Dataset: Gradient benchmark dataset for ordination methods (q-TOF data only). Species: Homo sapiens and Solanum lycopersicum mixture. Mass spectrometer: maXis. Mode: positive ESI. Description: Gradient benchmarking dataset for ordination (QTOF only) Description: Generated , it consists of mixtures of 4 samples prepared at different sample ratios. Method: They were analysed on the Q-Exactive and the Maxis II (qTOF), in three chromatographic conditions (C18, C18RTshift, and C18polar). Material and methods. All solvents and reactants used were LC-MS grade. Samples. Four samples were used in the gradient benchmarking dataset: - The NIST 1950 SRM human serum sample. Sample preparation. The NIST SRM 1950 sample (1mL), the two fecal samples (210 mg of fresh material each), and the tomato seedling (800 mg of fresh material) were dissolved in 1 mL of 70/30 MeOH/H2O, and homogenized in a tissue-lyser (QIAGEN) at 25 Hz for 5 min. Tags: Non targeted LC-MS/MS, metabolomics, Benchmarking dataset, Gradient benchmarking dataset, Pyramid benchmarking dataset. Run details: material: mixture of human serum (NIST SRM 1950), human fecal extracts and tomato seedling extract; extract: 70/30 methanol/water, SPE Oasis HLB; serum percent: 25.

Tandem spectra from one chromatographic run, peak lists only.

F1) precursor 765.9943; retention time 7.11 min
104.1086 100 | 184.0738 29 | 313.2790 17 | 459.2486 97 | 460.2502 31 | 478.3313 14 | 496.3423 13 | 505.3828 6 | 518.3187 55 | 519.3251 17

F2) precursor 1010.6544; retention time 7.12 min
86.0942 5 | 104.1080 54 | 184.0712 11 | 459.2450 52 | 460.2528 11 | 496.3362 9 | 497.3427 7 | 510.3521 4 | 518.3208 100 | 519.3340 13

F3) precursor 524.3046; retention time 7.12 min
104.1079 12 | 184.0743 100 | 185.0800 5 | 234.9523 5 | 258.0071 7 | 451.1776 5 | 478.2806 6 | 478.3248 11 | 496.2242 6 | 496.3340 6

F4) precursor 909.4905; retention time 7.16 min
104.1106 2 | 184.0770 2 | 496.3369 2 | 622.0267 2 | 631.2731 2 | 632.2701 2 | 681.2768 2 | 681.3406 8 | 682.3535 3 | 909.4804 100

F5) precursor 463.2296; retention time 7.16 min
98.9845 20 | 155.0123 19 | 183.0427 16 | 249.0809 15 | 267.0898 41 | 285.1006 100 | 317.1809 10 | 335.2591 32 | 336.2657 10 | 385.2931 41

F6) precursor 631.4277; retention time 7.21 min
153.0948 4 | 181.1217 5 | 317.1791 20 | 319.2502 4 | 333.1486 4 | 335.1886 100 | 336.1894 23 | 337.1657 4 | 353.2012 62 | 354.2041 13

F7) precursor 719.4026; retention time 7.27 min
121.1009 1 | 251.1209 1 | 307.2283 3 | 469.2037 8 | 469.2838 3 | 470.2137 1 | 491.2625 23 | 492.2675 8 | 557.3416 1 | 719.3975 100

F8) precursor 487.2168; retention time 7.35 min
150.9469 18 | 168.9590 19 | 186.9701 49 | 204.9808 100 | 224.9854 12 | 242.9962 42 | 319.1924 13 | 337.2043 63 | 338.2056 14 | 473.1948 49

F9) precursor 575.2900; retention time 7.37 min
337.2084 2 | 455.2835 2 | 455.3320 13 | 456.3337 2 | 478.3344 2 | 495.3262 4 | 496.3113 2 | 527.2177 2 | 575.2849 100

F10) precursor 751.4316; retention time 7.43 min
104.1065 5 | 111.1199 3 | 211.1354 3 | 283.1519 7 | 307.2295 5 | 491.2506 15 | 492.2592 5 | 501.2209 8 | 553.2565 3 | 751.4229 100

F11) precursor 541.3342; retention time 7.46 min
86.0989 5 | 104.1081 44 | 146.9829 25 | 184.0743 8 | 339.2227 6 | 339.2900 24 | 475.2150 8 | 485.2626 100 | 486.2646 9 | 504.3434 16

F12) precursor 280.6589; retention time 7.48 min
104.1093 43 | 131.0016 17 | 162.9491 19 | 172.9539 23 | 184.0739 100 | 185.0777 17 | 190.9632 42 | 198.9672 23 | 216.9792 50 | 228.9843 16

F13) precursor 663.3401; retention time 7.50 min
167.1074 2 | 181.1041 2 | 223.1171 2 | 277.1438 2 | 359.2422 2 | 543.3812 5 | 563.4050 2 | 622.0329 7 | 663.3367 100

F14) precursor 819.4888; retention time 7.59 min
255.2204 8 | 307.2229 9 | 491.2620 13 | 492.2684 6 | 569.2994 6 | 816.6444 13 | 817.4843 18 | 817.6354 15 | 817.6613 17 | 819.4924 100

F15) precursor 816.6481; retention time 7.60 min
147.1137 39 | 216.0369 33 | 239.2388 59 | 255.2104 63 | 337.1689 39 | 337.2089 38 | 387.1827 41 | 491.2650 100 | 533.2753 42 | 569.2969 69

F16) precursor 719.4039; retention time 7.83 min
243.0855 2 | 259.2085 2 | 335.2614 2 | 441.1727 20 | 442.1786 3 | 491.2625 5 | 519.2938 14 | 520.2994 4 | 717.3832 5 | 719.4003 100

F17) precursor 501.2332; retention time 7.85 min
164.9632 22 | 182.9753 14 | 190.9690 15 | 200.9839 25 | 218.9963 100 | 257.0123 35 | 319.1938 18 | 337.2059 66 | 338.2117 14 | 473.1931 20

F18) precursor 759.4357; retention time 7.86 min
165.0924 4 | 184.0747 5 | 257.0147 4 | 465.2126 15 | 466.2071 6 | 501.2299 12 | 535.2757 8 | 536.2932 6 | 598.3680 5 | 759.4297 100

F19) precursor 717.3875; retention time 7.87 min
93.0675 4 | 249.1080 16 | 259.2077 3 | 307.2290 5 | 441.1862 3 | 467.1924 10 | 469.2080 4 | 491.2611 28 | 492.2714 6 | 717.3833 100

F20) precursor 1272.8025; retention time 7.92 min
239.2441 16 | 255.2122 13 | 274.2303 8 | 383.2817 9 | 398.3531 7 | 401.2939 22 | 402.3018 11 | 416.3569 14 | 417.3704 6 | 1272.7937 100

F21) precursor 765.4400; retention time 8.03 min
123.1186 4 | 307.2304 5 | 485.2696 7 | 491.2563 14 | 492.2610 5 | 505.1890 5 | 515.2509 8 | 663.3828 11 | 763.4305 11 | 765.4457 100

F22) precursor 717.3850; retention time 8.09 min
184.0733 5 | 267.1231 7 | 386.1781 5 | 467.1936 22 | 491.2603 21 | 492.2663 5 | 555.3270 5 | 622.0229 4 | 644.3007 4 | 717.3806 100

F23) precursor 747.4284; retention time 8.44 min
211.1252 5 | 335.2622 6 | 419.1339 4 | 469.2028 14 | 471.2114 6 | 519.2986 29 | 520.2841 7 | 622.0306 5 | 705.9901 4 | 747.4299 100

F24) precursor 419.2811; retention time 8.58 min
98.9864 5 | 145.1063 3 | 155.0117 12 | 155.0680 3 | 171.0616 3 | 183.0410 3 | 199.0976 4 | 203.0748 2 | 293.1401 7 | 419.2755 100

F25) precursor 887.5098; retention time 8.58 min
104.1071 4 | 267.1654 3 | 275.1964 4 | 275.2309 4 | 313.2731 4 | 631.2570 5 | 659.3624 4 | 726.4557 3 | 747.4299 3 | 887.5004 100

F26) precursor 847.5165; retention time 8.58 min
193.1227 56 | 211.1337 68 | 267.1617 29 | 313.2744 55 | 314.2778 28 | 429.2128 18 | 523.3969 100 | 524.3984 28 | 667.4340 24 | 845.5031 32

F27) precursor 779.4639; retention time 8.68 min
283.1560 7 | 307.2268 6 | 336.2592 5 | 491.1798 5 | 501.2235 6 | 519.2930 19 | 617.3826 5 | 663.3892 7 | 664.3633 5 | 779.4556 100

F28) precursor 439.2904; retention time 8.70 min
95.0857 7 | 98.9854 51 | 127.0162 14 | 155.0122 66 | 183.0168 6 | 183.0429 67 | 257.2496 6 | 313.2733 100 | 314.2744 14 | 335.1917 7

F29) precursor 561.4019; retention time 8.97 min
109.1040 4 | 191.1238 5 | 219.0264 7 | 360.3667 5 | 383.3266 7 | 439.3353 5 | 459.2141 5 | 559.2934 16 | 561.3953 100

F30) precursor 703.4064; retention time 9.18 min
184.0773 5 | 227.0209 5 | 235.1283 4 | 307.2312 12 | 453.2101 11 | 490.9871 4 | 491.2590 26 | 492.2647 9 | 644.0283 4 | 703.4015 100

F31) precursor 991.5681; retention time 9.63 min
107.0874 4 | 333.2128 3 | 681.3406 6 | 682.3492 6 | 991.5584 100

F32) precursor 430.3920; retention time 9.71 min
222.1496 4 | 279.1329 4 | 311.2973 100 | 312.3031 22 | 319.1929 22 | 335.1866 4 | 337.2069 52 | 338.2101 19 | 355.2061 5 | 430.3913 9

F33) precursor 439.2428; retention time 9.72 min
95.0876 5 | 313.2710 4 | 319.1950 26 | 320.1686 4 | 320.1991 7 | 337.2045 100 | 338.2090 20 | 355.2183 7 | 436.3332 7 | 437.3403 5

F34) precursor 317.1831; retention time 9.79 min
97.0615 6 | 110.9763 5 | 128.9864 23 | 145.1024 5 | 179.0894 7 | 203.0559 11 | 227.0981 7 | 245.1050 16 | 307.1544 7 | 317.1804 100

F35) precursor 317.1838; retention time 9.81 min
95.0864 5 | 110.9760 6 | 128.9906 5 | 146.9975 9 | 165.0081 6 | 189.0460 6 | 229.0749 5 | 245.1059 7 | 297.1340 8 | 317.1791 100

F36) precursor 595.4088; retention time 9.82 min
317.1790 100 | 318.1828 20 | 335.1897 79 | 336.1939 14 | 337.1911 4 | 358.2034 3

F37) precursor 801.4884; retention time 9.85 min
121.1039 4 | 215.1834 3 | 283.0145 3 | 333.2083 7 | 491.2568 17 | 492.2620 8 | 519.2757 4 | 520.2598 5 | 551.2754 9 | 801.4775 100

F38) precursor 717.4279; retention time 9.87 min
255.1528 6 | 335.2548 7 | 367.1873 6 | 398.2402 6 | 439.1916 14 | 519.2902 39 | 520.2960 10 | 580.2670 9 | 581.2729 7 | 717.4212 100

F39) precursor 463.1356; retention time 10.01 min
207.0330 21 | 223.0675 48 | 225.0438 92 | 226.0453 27 | 227.0407 15 | 281.0496 18 | 285.0100 13 | 299.0615 100 | 300.0633 19 | 301.0619 20

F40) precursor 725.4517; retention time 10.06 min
137.0592 10 | 231.1755 6 | 249.1830 7 | 307.1536 7 | 469.2059 30 | 497.3023 10 | 498.3029 7 | 553.9088 6 | 705.4478 7 | 725.4416 100

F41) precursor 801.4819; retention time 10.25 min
121.0955 4 | 135.1190 3 | 140.0594 3 | 233.1599 6 | 335.2617 4 | 519.2882 8 | 523.2576 12 | 524.2744 4 | 799.4769 4 | 801.4748 100

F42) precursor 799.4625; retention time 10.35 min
107.0864 5 | 184.0752 6 | 304.2572 5 | 331.1912 6 | 491.2606 34 | 492.2694 9 | 519.2918 15 | 523.2468 9 | 549.2740 6 | 799.4652 100

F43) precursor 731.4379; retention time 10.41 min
97.0660 5 | 165.1271 5 | 171.0977 5 | 184.0824 6 | 307.2247 5 | 453.2062 15 | 519.2936 15 | 520.2922 8 | 622.0186 5 | 731.4343 100

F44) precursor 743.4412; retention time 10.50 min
133.1057 7 | 184.0742 10 | 313.2054 9 | 331.2182 13 | 415.2376 7 | 465.2143 17 | 466.2159 8 | 519.2917 24 | 520.2975 10 | 743.4335 100

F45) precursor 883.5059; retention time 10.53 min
130.0693 2 | 147.1046 2 | 281.1165 2 | 627.2706 8 | 628.2689 3 | 659.3583 4 | 660.3569 2 | 721.4484 3 | 743.4482 3 | 883.5022 100

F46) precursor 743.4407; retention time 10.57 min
184.0781 2 | 247.1312 4 | 335.2590 2 | 336.2631 2 | 465.2103 13 | 466.2140 2 | 519.2905 20 | 520.2962 9 | 581.3848 1 | 743.4331 100

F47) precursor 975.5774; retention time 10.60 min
103.0568 30 | 681.3489 100 | 682.3492 33

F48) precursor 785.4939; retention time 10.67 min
184.0768 100 | 185.0743 6 | 317.1802 6 | 369.1217 5 | 491.2618 20 | 492.2426 6 | 535.2944 9 | 768.5182 5

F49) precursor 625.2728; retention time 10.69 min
393.9707 4 | 455.9874 3 | 475.9948 3 | 477.9872 6 | 540.0070 16 | 541.0103 4 | 558.0161 5 | 622.0290 100 | 623.0327 30

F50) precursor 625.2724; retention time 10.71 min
393.9715 3 | 475.9938 4 | 477.9903 6 | 540.0060 15 | 541.0074 5 | 558.0168 6 | 622.0290 100 | 623.0322 31

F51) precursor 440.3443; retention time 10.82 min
95.0890 6 | 140.9854 6 | 237.1020 6 | 251.0941 6 | 319.1966 13 | 337.2053 100 | 338.2096 25 | 339.2049 9 | 355.2257 10 | 438.1918 6

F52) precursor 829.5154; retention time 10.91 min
171.1079 3 | 335.2566 5 | 519.2917 21 | 551.2802 13 | 566.5447 5 | 567.5374 3 | 568.5530 3 | 573.4883 9 | 827.5363 6 | 829.5095 100

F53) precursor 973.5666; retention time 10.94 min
121.0993 3 | 133.1051 3 | 335.2550 5 | 681.3449 9 | 695.3239 7 | 811.5078 3 | 969.5820 7 | 970.5836 11 | 971.5782 10 | 973.5544 100

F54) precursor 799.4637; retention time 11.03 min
133.1081 3 | 184.0780 8 | 303.1455 4 | 307.2253 4 | 333.2397 3 | 519.2957 19 | 520.3049 4 | 521.2354 15 | 522.2371 5 | 799.4586 100

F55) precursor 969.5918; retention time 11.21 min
367.2250 32 | 713.3365 61 | 829.5034 67 | 829.5320 77 | 830.5029 100 | 967.6063 33

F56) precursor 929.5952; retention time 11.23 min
173.0496 26 | 269.1745 16 | 275.2014 23 | 313.2745 100 | 314.2810 23 | 339.1847 14 | 413.2157 39 | 507.4033 98 | 508.4092 28 | 651.4458 19

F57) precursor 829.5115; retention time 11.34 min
184.0737 4 | 313.2788 5 | 413.2141 6 | 453.2182 4 | 507.4057 5 | 519.2885 10 | 551.2832 12 | 552.2853 7 | 573.4890 5 | 829.5093 100

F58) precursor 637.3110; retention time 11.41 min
147.1184 7 | 337.0267 41 | 393.0871 51 | 394.0901 9 | 525.1800 44 | 526.1851 12 | 552.2788 8 | 581.2426 100 | 582.2476 32 | 637.3044 22

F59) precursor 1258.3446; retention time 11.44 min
622.0284 100 | 623.0314 16 | 623.2859 10

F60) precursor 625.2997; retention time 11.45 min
393.9706 4 | 475.9929 4 | 477.9892 7 | 540.0059 15 | 541.0076 4 | 558.0159 5 | 591.2593 4 | 622.0290 100 | 623.0323 32 | 623.2858 6
